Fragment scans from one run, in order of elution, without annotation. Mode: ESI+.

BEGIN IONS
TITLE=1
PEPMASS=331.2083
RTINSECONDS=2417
331.2085 100
269.2664 79
302.8664 22
258.8768 20
98.9845 16
268.2630 13
270.2694 11
284.8560 6
240.8662 4
303.8677 3
END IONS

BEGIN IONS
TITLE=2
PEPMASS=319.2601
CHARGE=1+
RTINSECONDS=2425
290.8394 100
260.8735 69
304.8643 59
228.8399 10
291.8427 9
242.8614 9
286.8543 9
272.8277 8
89.9202 7
116.9728 6
60.0539 5
247.0722 5
122.9476 5
END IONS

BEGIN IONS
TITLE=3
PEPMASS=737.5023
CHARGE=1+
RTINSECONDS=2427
737.5006 100
90.9772 5
676.4085 3
83.9202 3
59.0499 3
569.7708 2
461.1148 2
158.1242 2
191.8580 2
54.9310 2
56.9479 2
END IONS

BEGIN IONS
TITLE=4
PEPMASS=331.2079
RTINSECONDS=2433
331.2086 100
269.2665 80
302.8666 22
258.8769 18
98.9845 15
268.2632 12
270.2696 11
284.8560 7
240.8664 3
END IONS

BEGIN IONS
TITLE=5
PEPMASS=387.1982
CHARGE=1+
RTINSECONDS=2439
274.9524 100
287.1461 81
387.1966 51
149.0231 26
212.9521 22
247.0936 20
256.9422 19
263.0888 18
321.1405 11
60.0815 7
59.0611 7
57.0707 6
90.9770 6
275.9565 6
230.9624 6
69.0705 6
191.0319 5
59.0499 5
278.1125 5
297.1671 5
84.9602 4
71.0862 4
111.1171 4
292.9633 4
288.1497 3
83.0861 3
342.7973 3
258.8772 3
END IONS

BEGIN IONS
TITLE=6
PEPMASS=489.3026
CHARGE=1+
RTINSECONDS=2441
489.2997 100
409.2281 5
336.8024 3
362.7826 3
66.9484 2
338.7988 2
334.8046 2
364.7780 2
340.7965 2
377.1846 2
366.7755 1
429.2798 1
270.8753 1
445.2668 1
90.9768 1
447.2827 1
272.8724 1
176.9913 1
66.9525 1
END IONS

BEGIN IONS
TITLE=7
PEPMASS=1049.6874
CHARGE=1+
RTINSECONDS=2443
1049.6870 100
795.4589 8
681.4346 5
90.9773 1
553.8354 1
554.6708 1
467.5033 1
349.0758 1
103.0597 1
END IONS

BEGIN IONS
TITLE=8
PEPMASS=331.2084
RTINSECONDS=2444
331.2086 100
269.2665 80
302.8667 19
258.8770 17
98.9845 16
268.2631 12
270.2695 11
284.8562 5
240.8660 3
END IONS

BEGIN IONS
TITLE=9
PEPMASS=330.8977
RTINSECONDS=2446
269.2664 100
302.8665 21
258.8768 17
98.9845 14
268.2631 14
270.2695 9
284.8558 5
END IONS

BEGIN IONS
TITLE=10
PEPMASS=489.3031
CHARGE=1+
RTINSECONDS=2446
489.3000 100
409.2282 4
336.8020 4
362.7824 3
340.7975 2
334.8054 2
366.7755 1
364.7766 1
272.8727 1
377.1870 1
383.2132 1
270.8762 1
445.2642 1
90.9766 1
338.8002 1
431.1774 1
81.0706 1
END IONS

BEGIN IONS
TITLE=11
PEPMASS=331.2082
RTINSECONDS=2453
331.2087 100
269.2666 83
302.8666 20
98.9846 19
258.8770 17
270.2697 13
268.2633 12
284.8553 6
240.8669 3
END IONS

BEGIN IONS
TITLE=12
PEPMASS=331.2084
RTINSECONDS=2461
331.2087 100
269.2666 85
302.8666 22
258.8770 20
98.9846 14
270.2697 12
268.2632 12
284.8557 7
240.8661 4
END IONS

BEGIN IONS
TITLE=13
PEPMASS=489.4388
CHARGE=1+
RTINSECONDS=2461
489.4387 100
409.2273 1
END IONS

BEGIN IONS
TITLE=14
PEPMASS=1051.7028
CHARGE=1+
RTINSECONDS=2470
1051.7032 100
90.9770 2
422.6934 1
372.0847 1
306.7181 1
194.2367 1
END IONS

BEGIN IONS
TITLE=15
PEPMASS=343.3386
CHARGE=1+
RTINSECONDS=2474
282.2427 100
93.0371 33
91.0578 25
77.0423 13
105.0734 12
282.2785 11
75.0266 10
333.2486 8
283.2458 8
208.8762 8
270.8766 7
274.8719 7
73.0475 7
57.0706 6
243.0838 6
81.0703 5
119.0891 5
97.1014 5
79.0215 5
95.0859 5
83.0860 4
111.1172 4
67.0549 3
240.2324 3
329.3225 3
71.0861 3
END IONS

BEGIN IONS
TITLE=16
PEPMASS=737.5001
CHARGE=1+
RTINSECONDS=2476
737.5015 100
59.0499 5
90.9770 4
616.7913 2
671.4115 2
80.9480 2
479.7650 2
63.0089 2
END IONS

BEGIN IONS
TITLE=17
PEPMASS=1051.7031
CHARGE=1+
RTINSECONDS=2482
1051.7029 100
90.9772 1
795.4579 1
END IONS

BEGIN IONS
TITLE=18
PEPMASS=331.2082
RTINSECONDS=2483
331.2087 100
269.2666 84
302.8668 21
258.8770 18
98.9845 15
268.2632 12
270.2696 11
284.8560 6
240.8664 4
END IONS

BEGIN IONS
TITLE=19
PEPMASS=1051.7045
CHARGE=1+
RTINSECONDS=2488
1051.7035 100
683.4473 1
90.9771 1
483.9859 1
718.0316 1
195.0387 1
74.9730 1
184.8179 1
END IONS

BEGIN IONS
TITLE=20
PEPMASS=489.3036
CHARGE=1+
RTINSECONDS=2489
489.3004 100
409.2279 5
336.8033 5
362.7824 3
366.7773 2
340.7968 2
364.7787 2
338.7987 2
445.2672 1
334.8055 1
270.8751 1
377.1855 1
272.8730 1
410.2344 1
57.0706 1
337.8035 1
89.0601 1
447.2832 1
END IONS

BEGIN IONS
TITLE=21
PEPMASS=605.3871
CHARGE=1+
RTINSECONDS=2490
605.3874 100
90.9771 3
364.7781 2
430.9744 2
522.4821 1
518.4438 1
281.1101 1
182.9347 1
178.1398 1
443.5273 1
76.9716 1
89.0601 1
END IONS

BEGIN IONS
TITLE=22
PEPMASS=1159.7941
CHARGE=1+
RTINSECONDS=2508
583.3965 100
599.3914 91
584.4001 22
600.3954 10
598.3796 7
581.3800 7
597.3779 6
585.4015 4
END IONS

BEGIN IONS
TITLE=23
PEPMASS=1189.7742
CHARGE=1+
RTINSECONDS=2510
583.3971 100
611.3553 66
629.3702 51
460.2064 25
246.9798 13
584.4001 13
612.3594 11
300.9908 11
249.0458 11
186.9585 9
198.9586 8
288.9908 8
630.3765 7
213.0891 6
628.3525 6
643.4084 5
627.3440 5
379.3374 4
381.3518 4
519.2815 4
613.3728 4
228.9700 4
318.9997 4
189.0246 3
210.9592 3
507.2823 3
109.1015 3
END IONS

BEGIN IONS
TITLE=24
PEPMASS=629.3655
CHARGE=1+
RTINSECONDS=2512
629.3654 100
611.3553 26
460.2068 17
249.0456 11
189.0244 8
213.0885 5
612.3580 5
147.0138 3
597.3390 3
231.0351 3
445.1831 2
459.1992 2
59.0500 2
461.2114 2
173.0294 2
449.3020 2
311.1466 2
583.3549 2
143.0187 2
89.0604 2
66.9532 1
268.2634 1
446.2295 1
177.0245 1
301.1412 1
240.2325 1
467.3119 1
207.0359 1
155.0190 1
381.3513 1
END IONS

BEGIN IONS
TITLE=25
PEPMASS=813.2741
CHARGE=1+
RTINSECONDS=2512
324.8874 100
306.8769 51
322.8897 23
312.8878 21
294.8761 16
323.8909 14
304.8791 13
262.8876 12
184.0728 12
305.8799 10
583.3984 9
336.8891 6
325.8900 5
260.8899 5
354.8994 5
270.8774 3
END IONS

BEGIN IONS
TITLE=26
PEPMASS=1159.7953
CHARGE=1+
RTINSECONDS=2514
583.3967 100
599.3913 98
584.3998 27
600.3950 11
598.3791 8
597.3771 6
581.3810 6
585.4027 3
END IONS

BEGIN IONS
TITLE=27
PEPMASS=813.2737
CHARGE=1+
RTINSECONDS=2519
324.8875 100
306.8768 50
322.8893 27
323.8912 22
312.8874 21
304.8791 16
262.8871 15
294.8756 13
184.0737 13
305.8815 12
336.8885 8
354.8999 7
325.8901 6
583.3955 6
311.8910 5
293.8792 5
260.8894 4
END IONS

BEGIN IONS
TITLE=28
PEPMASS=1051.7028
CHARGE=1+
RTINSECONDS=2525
1051.7023 100
795.4629 4
683.4451 2
682.4330 2
681.4331 2
797.4792 1
796.4689 1
END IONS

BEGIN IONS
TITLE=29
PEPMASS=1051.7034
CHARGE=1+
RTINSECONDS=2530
1051.7032 100
795.4636 4
683.4478 2
797.4801 2
681.4320 1
682.4360 1
796.4634 1
END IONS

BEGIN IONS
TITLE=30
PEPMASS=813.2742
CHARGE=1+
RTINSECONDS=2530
324.8873 100
306.8770 50
322.8893 26
312.8872 19
184.0736 15
304.8784 14
294.8778 14
323.8897 14
262.8882 12
305.8805 10
583.3969 9
336.8898 8
354.8990 7
59.0499 7
254.8834 3
325.8903 3
250.8877 3
END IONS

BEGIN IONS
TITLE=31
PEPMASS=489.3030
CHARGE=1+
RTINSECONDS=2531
489.3007 100
409.2282 3
336.8032 3
362.7827 3
338.7982 2
366.7778 2
272.8726 2
429.2806 2
364.7782 2
334.8077 1
90.9768 1
340.7954 1
360.7839 1
373.1309 1
END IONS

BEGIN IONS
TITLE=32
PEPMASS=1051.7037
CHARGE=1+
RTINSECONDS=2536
1051.7037 100
795.4636 3
797.4786 2
683.4470 2
681.4344 1
682.4336 1
796.4703 1
END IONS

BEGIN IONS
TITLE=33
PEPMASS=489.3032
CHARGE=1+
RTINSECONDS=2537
489.3002 100
336.8032 5
409.2300 4
362.7823 3
338.7997 2
366.7773 2
340.7977 2
364.7781 1
334.8039 1
377.1873 1
90.9770 1
59.0498 1
352.7973 1
272.8726 1
429.2855 1
445.2655 1
END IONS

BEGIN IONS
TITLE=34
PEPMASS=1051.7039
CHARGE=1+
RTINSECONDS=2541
1051.7034 100
795.4634 3
797.4797 3
681.4344 1
683.4474 1
682.4368 1
796.4722 1
END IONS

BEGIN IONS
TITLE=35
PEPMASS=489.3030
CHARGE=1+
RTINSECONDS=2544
489.3000 100
336.8028 4
409.2290 4
362.7802 2
334.8040 2
366.7759 2
364.7773 2
338.7991 2
270.8752 2
340.7972 1
429.2849 1
377.1858 1
90.9767 1
272.8718 1
337.8037 1
445.2703 1
447.2825 1
71.0860 1
END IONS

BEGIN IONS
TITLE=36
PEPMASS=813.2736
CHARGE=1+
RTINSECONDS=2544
324.8874 100
306.8764 57
322.8906 29
312.8883 28
294.8771 22
66.8924 21
323.8911 20
262.8873 16
184.0734 15
304.8800 14
583.3956 14
305.8800 13
66.8963 10
354.9000 7
90.9767 7
325.8880 6
59.0497 6
250.0799 4
205.9558 4
311.8929 3
202.0421 3
336.8878 3
END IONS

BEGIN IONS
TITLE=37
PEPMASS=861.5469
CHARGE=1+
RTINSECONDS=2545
583.3958 100
301.1408 51
584.3999 11
90.9772 3
END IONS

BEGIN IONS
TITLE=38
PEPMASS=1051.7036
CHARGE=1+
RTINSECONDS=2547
1051.7026 100
797.4803 3
795.4619 2
681.4351 2
683.4501 1
682.4336 1
796.4745 1
END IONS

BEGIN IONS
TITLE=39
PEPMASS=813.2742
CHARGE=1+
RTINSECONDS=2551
324.8876 100
306.8770 55
322.8898 30
323.8915 19
312.8882 18
262.8876 15
294.8783 14
304.8793 14
305.8828 8
184.0733 7
90.9772 7
325.8917 6
292.8784 6
59.0499 5
583.3953 5
336.8888 4
538.9983 4
74.0860 3
634.9288 3
END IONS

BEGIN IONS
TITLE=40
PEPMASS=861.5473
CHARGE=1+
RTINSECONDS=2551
583.3964 100
301.1405 63
584.3987 13
90.9774 5
END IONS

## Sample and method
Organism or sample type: Bathymodiolus brooksi
Acquired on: Q Exactive
Preparation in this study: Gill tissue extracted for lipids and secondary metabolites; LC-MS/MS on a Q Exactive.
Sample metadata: material: gill tissue
Study: Bathymodiolus comp
Repository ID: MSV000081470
